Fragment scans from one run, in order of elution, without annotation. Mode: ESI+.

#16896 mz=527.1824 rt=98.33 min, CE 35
327.2672, 100 | 509.3896, 96 | 499.5199, 9 | 453.2828, 8 | 328.3857, 8 | 491.3223, 8 | 466.4092, 8 | 495.3277, 7 | 510.4113, 7 | 375.2811, 5 | 361.4233, 5 | 319.3722, 5 | 415.2151, 5 | 309.1260, 5 | 239.1710, 4 | 403.1493, 4 | 355.3722, 4 | 427.3923, 4 | 249.1453, 4 | 468.3549, 4 | 482.2582, 4 | 467.2464, 3

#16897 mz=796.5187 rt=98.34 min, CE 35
778.7516, 100 | 734.4205, 80 | 752.4387, 77 | 777.6031, 71 | 638.6569, 56 | 632.6304, 54 | 614.7868, 47 | 631.5264, 44 | 633.6486, 42 | 750.4963, 41 | 564.3093, 41 | 736.9120, 35 | 653.8641, 34 | 524.7481, 32 | 303.0326, 32 | 469.4333, 32 | 540.5424, 28 | 347.3841, 28 | 397.1996, 27 | 624.3646, 26 | 717.2773, 26 | 545.9974, 26

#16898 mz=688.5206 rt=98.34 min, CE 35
671.4749, 100 | 670.7700, 17 | 301.1004, 8 | 257.0605, 8 | 503.2888, 7 | 308.9557, 5 | 221.0119, 5 | 393.1480, 4 | 627.5069, 3

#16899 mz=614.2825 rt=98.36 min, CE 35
595.4278, 100 | 596.4941, 46 | 597.4414, 35 | 567.4423, 19 | 553.9709, 13 | 539.5358, 13 | 525.5541, 10 | 555.3136, 10 | 526.3989, 9 | 433.2682, 9 | 552.9853, 9 | 293.1060, 9 | 569.3974, 8 | 521.3204, 8 | 309.1458, 8 | 359.3641, 8 | 564.0892, 8 | 479.2831, 8 | 455.3037, 8 | 550.4709, 7 | 352.4017, 7 | 415.2144, 7

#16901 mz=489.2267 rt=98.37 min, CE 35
383.2362, 100 | 293.1449, 60 | 369.2053, 49 | 471.3301, 35 | 229.1242, 29 | 247.1347, 26 | 265.1798, 24 | 207.1561, 17 | 209.1049, 15 | 470.4164, 14 | 262.9185, 13 | 264.1639, 12 | 203.0028, 11 | 233.0443, 10 | 225.0903, 7 | 401.1451, 7 | 215.0512, 7 | 295.3225, 6 | 172.9568, 5 | 169.1950, 5 | 157.0625, 5 | 184.8941, 5

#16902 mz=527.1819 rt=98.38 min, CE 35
509.3951, 100 | 327.2272, 93 | 508.5370, 32 | 495.2593, 11 | 328.2327, 9 | 415.4749, 9 | 510.2618, 8 | 326.3770, 8 | 467.5593, 8 | 435.4586, 6 | 496.2189, 5 | 453.4468, 5 | 481.5153, 5 | 379.1920, 5 | 483.2977, 5 | 349.3292, 4 | 239.1462, 4 | 191.0207, 4 | 351.2714, 4 | 393.3090, 4 | 358.1893, 4 | 323.1039, 4

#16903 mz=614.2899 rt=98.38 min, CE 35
595.5226, 100 | 597.2864, 64 | 596.4501, 61 | 567.3372, 33 | 335.3763, 21 | 577.5098, 20 | 433.3028, 19 | 365.3715, 17 | 526.1790, 17 | 415.2493, 16 | 555.4833, 15 | 581.4886, 14 | 539.4689, 13 | 405.3387, 13 | 289.2463, 13 | 551.4245, 12 | 327.0875, 12 | 541.4160, 11 | 249.0242, 11 | 570.5075, 11 | 527.3672, 10 | 333.3025, 10

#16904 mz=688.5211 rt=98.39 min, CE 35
671.5159, 100 | 670.8524, 70 | 301.0815, 18 | 669.6226, 10 | 503.3436, 7 | 221.1990, 7 | 267.2599, 7 | 257.1183, 6 | 335.4072, 5 | 265.0325, 5 | 540.9522, 5 | 643.7427, 5 | 353.2321, 4 | 502.0963, 4 | 652.6990, 4 | 521.0689, 4 | 589.4210, 3 | 296.0828, 3 | 586.2614, 3 | 227.2362, 3

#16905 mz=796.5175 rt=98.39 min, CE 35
734.4728, 100 | 613.6283, 87 | 631.7384, 68 | 778.4204, 66 | 633.5644, 59 | 736.4889, 57 | 777.5175, 56 | 757.3931, 49 | 779.7281, 46 | 735.6575, 44 | 580.7647, 43 | 722.4623, 42 | 552.2571, 40 | 644.3528, 38 | 507.8317, 37 | 759.6776, 36 | 779.0364, 36 | 721.6121, 35 | 489.3486, 34 | 331.2861, 34 | 519.7922, 33 | 504.3901, 31

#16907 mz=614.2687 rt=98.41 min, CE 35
595.4922, 100 | 596.4637, 28 | 597.3754, 27 | 567.5997, 22 | 415.3201, 10 | 577.5828, 10 | 541.5123, 9 | 554.4896, 8 | 539.4354, 8 | 553.4657, 6 | 552.7128, 5 | 509.5274, 5 | 289.3267, 5 | 433.3107, 5 | 526.5099, 5 | 558.3416, 5 | 287.0224, 5 | 568.4366, 5 | 569.2604, 4 | 379.3674, 4 | 495.5589, 4 | 266.1712, 4

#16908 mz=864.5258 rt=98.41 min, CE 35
847.3604, 100 | 845.5379, 90 | 683.2318, 87 | 501.4916, 37 | 679.5930, 30 | 846.4797, 28 | 715.7060, 27 | 519.3553, 23 | 804.5057, 22 | 829.1102, 20 | 775.8373, 17 | 526.9944, 17 | 641.6833, 17 | 728.7148, 17 | 445.0242, 15 | 521.5840, 14 | 743.4213, 14 | 691.9118, 14 | 763.4313, 14 | 699.1975, 13 | 817.9547, 12 | 551.4048, 11

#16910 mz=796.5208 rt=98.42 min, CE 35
778.7803, 100 | 777.8702, 93 | 734.6506, 79 | 459.3136, 64 | 752.8968, 44 | 633.7535, 44 | 767.2734, 38 | 779.9760, 30 | 513.4053, 28 | 781.0473, 25 | 639.7045, 25 | 640.4304, 24 | 743.1642, 23 | 722.4513, 21 | 707.5399, 21 | 587.3099, 20 | 662.3792, 19 | 504.4659, 18 | 607.4796, 18 | 781.8640, 18 | 755.5815, 18 | 696.8215, 16

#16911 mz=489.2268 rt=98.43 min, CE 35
293.0446, 100 | 383.2420, 92 | 471.4162, 81 | 369.1566, 61 | 472.3943, 60 | 384.2681, 55 | 264.9885, 51 | 229.0587, 44 | 207.1194, 36 | 370.2780, 33 | 247.0902, 32 | 294.1503, 29 | 209.1366, 22 | 157.0335, 19 | 210.1790, 16 | 248.1698, 15 | 263.1290, 15 | 233.0598, 15 | 203.0015, 14 | 197.2372, 14 | 431.5139, 13 | 430.4727, 13

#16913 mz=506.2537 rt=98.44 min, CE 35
487.4389, 100 | 488.5120, 54 | 447.4334, 31 | 277.3113, 15 | 339.0681, 10 | 345.8098, 8 | 470.3123, 7 | 403.3893, 7 | 418.3500, 7 | 461.4423, 7 | 429.9163, 7 | 431.5199, 7 | 445.5002, 6 | 421.4397, 6 | 459.4265, 6 | 415.6592, 6 | 334.1536, 6 | 460.5119, 5 | 312.6741, 5 | 292.8920, 5 | 359.2983, 5 | 347.2125, 4

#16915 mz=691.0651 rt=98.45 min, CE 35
672.8054, 100 | 673.6094, 58 | 549.5111, 22 | 632.8212, 19 | 646.4401, 16 | 629.6051, 16 | 411.2290, 14 | 631.6059, 13 | 493.3671, 12 | 546.5811, 11 | 519.2321, 10 | 604.5342, 10 | 585.2387, 10 | 645.2750, 10 | 507.3110, 9 | 672.0292, 8 | 444.2503, 8 | 654.4212, 7 | 381.4675, 7 | 454.8498, 7 | 590.6324, 7 | 521.5089, 7

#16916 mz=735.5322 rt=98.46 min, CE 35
717.7617, 100 | 717.0029, 85 | 509.6845, 33 | 676.7437, 25 | 563.4404, 24 | 675.5192, 23 | 523.6071, 17 | 600.3132, 16 | 295.1519, 13 | 360.4243, 13 | 477.3032, 13 | 487.7961, 13 | 399.0627, 12 | 601.8841, 12 | 533.5360, 12 | 325.3404, 11 | 287.1005, 11 | 380.2355, 10 | 455.2872, 10 | 517.3208, 10 | 605.5791, 9 | 661.6899, 9

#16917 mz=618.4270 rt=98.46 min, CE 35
599.4551, 100 | 600.4786, 43 | 525.4333, 21 | 582.5385, 18 | 559.4446, 15 | 581.5009, 14 | 601.6144, 9 | 571.5193, 7 | 567.0582, 7 | 251.1958, 7 | 486.7246, 7 | 249.2938, 7 | 572.2858, 7 | 209.1459, 6 | 225.0628, 6 | 401.3431, 6 | 389.4029, 6 | 221.2620, 6 | 561.6255, 6 | 573.5457, 6 | 377.4133, 6 | 309.1541, 6

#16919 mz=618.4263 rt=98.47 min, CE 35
599.4238, 100 | 600.4802, 66 | 427.3984, 20 | 582.4343, 18 | 581.4367, 15 | 559.4423, 13 | 525.4282, 12 | 233.2179, 12 | 221.2080, 12 | 391.4009, 11 | 571.5452, 11 | 428.4759, 11 | 505.4789, 10 | 313.2164, 10 | 337.3751, 10 | 488.7376, 9 | 507.4807, 8 | 447.3522, 8 | 560.5462, 8 | 431.4841, 7 | 573.5410, 7 | 225.2507, 6

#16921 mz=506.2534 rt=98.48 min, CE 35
487.4016, 100 | 488.3251, 71 | 447.4520, 27 | 446.5253, 20 | 277.2418, 17 | 342.3586, 13 | 229.2893, 12 | 403.3368, 11 | 407.3824, 11 | 371.3091, 11 | 474.5483, 9 | 489.1761, 9 | 389.9731, 9 | 165.1617, 9 | 470.2445, 9 | 445.3959, 8 | 336.0055, 8 | 259.1806, 7 | 278.3118, 7 | 448.4814, 7 | 469.3050, 7 | 317.1589, 7

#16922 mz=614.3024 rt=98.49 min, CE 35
595.4313, 100 | 596.4675, 37 | 597.3676, 29 | 577.3961, 16 | 553.5268, 15 | 521.4054, 15 | 525.8919, 13 | 415.3187, 13 | 539.5430, 12 | 552.4090, 12 | 307.1194, 11 | 289.0994, 9 | 567.5237, 9 | 465.4335, 8 | 295.1130, 8 | 337.2153, 7 | 568.5034, 7 | 569.4662, 7 | 464.3876, 7 | 556.5574, 7 | 433.0392, 6 | 327.1680, 6

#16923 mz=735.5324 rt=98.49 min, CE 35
717.5474, 100 | 521.4654, 13 | 455.3541, 9 | 689.5425, 8 | 716.5859, 6 | 287.2699, 6 | 335.3010, 6 | 489.5349, 6 | 661.0812, 6 | 685.5997, 5 | 620.5302, 5 | 434.3091, 5 | 691.2994, 5 | 552.5256, 5 | 465.1412, 5 | 547.2425, 5 | 675.2216, 5 | 531.7755, 5 | 718.5638, 4 | 457.4154, 4 | 522.3157, 4 | 533.4378, 4

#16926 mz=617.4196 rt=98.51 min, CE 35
599.4467, 100 | 598.4965, 68 | 581.4875, 18 | 221.2050, 12 | 571.6033, 9 | 391.3746, 9 | 580.5497, 9 | 445.4583, 9 | 325.4003, 8 | 557.5292, 7 | 289.3036, 7 | 525.5699, 7 | 524.4418, 7 | 427.2405, 7 | 378.4015, 7 | 567.1310, 6 | 588.4676, 6 | 379.3730, 6 | 327.2985, 6 | 390.3439, 6 | 483.3442, 6 | 559.5588, 6

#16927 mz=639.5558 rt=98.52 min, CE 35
621.4678, 100 | 581.4603, 59 | 389.3293, 29 | 563.4737, 20 | 406.9297, 19 | 547.5057, 18 | 611.5800, 14 | 597.4764, 11 | 371.2619, 10 | 533.4052, 9 | 596.5468, 7 | 607.4058, 6 | 369.2671, 5 | 515.3674, 5 | 387.3888, 5 | 603.6907, 4 | 529.4926, 3 | 283.1954, 3 | 383.4155, 3 | 579.4792, 3

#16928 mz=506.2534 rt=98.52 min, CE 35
487.4598, 100 | 488.4844, 56 | 447.5286, 40 | 277.1209, 31 | 229.0809, 16 | 448.3711, 11 | 445.4149, 9 | 431.4143, 9 | 473.5002, 8 | 462.3815, 8 | 406.4493, 8 | 294.8543, 8 | 446.4849, 8 | 411.4789, 7 | 469.3299, 7 | 333.2137, 7 | 475.0320, 7 | 421.4190, 6 | 187.0292, 6 | 470.2319, 6 | 309.3707, 6 | 227.2071, 6

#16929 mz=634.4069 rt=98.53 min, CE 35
493.3909, 100 | 616.5128, 86 | 615.5055, 10 | 536.5010, 4

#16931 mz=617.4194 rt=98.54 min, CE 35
599.5084, 100 | 598.5632, 66 | 580.6942, 16 | 427.3148, 16 | 581.4913, 11 | 559.4614, 10 | 524.4681, 10 | 378.3851, 9 | 304.3106, 9 | 525.5557, 8 | 600.6606, 8 | 555.6105, 8 | 464.5522, 8 | 558.5256, 8 | 454.9847, 8 | 296.9676, 7 | 313.3219, 7 | 407.4427, 7 | 429.4898, 7 | 325.3099, 7 | 311.2172, 7 | 487.3416, 7

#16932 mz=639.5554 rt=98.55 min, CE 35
621.4134, 100 | 581.5399, 64 | 563.4134, 21 | 547.4785, 17 | 406.8411, 16 | 597.4408, 12 | 607.4399, 11 | 611.4829, 10 | 533.3860, 9 | 622.4915, 7 | 371.4128, 6 | 475.3737, 6 | 580.9229, 5 | 387.3613, 5 | 388.8479, 5 | 457.4991, 4 | 579.3963, 4 | 369.2077, 4 | 515.3998, 3

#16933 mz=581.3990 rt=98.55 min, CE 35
563.5584, 100 | 562.7839, 47 | 523.4977, 30 | 489.4796, 23 | 549.3237, 18 | 423.3850, 17 | 275.1414, 17 | 545.4244, 16 | 413.3411, 15 | 521.3474, 15 | 479.2111, 13 | 537.4946, 13 | 221.2450, 12 | 295.3209, 12 | 363.1843, 12 | 373.2240, 12 | 287.3509, 11 | 550.3947, 11 | 329.3783, 10 | 525.2717, 10 | 507.0981, 9 | 481.4296, 9

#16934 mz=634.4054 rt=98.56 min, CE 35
493.4844, 100 | 616.5131, 74 | 615.6717, 12

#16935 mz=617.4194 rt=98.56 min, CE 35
599.5331, 100 | 600.5185, 48 | 582.4687, 19 | 581.6064, 16 | 543.4360, 14 | 221.2153, 13 | 525.5663, 12 | 601.6141, 11 | 559.4968, 10 | 312.2243, 9 | 505.5374, 8 | 445.3610, 6 | 347.1635, 6 | 571.2866, 5 | 431.1768, 5 | 253.1920, 5 | 427.3489, 5 | 213.1736, 5 | 542.3467, 5 | 447.3203, 5 | 209.2030, 5 | 476.6948, 5

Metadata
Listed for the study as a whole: Petroselinum crispum, blank sample
Acquired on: LTQ-FT (Thermo Fisher Scientific)
Sample: organism: Petroselinum crispum; tissue: shoot; treatment: cultivation shelf grown; cultivar: Paramount
Project: LC-MS analysis of parsley
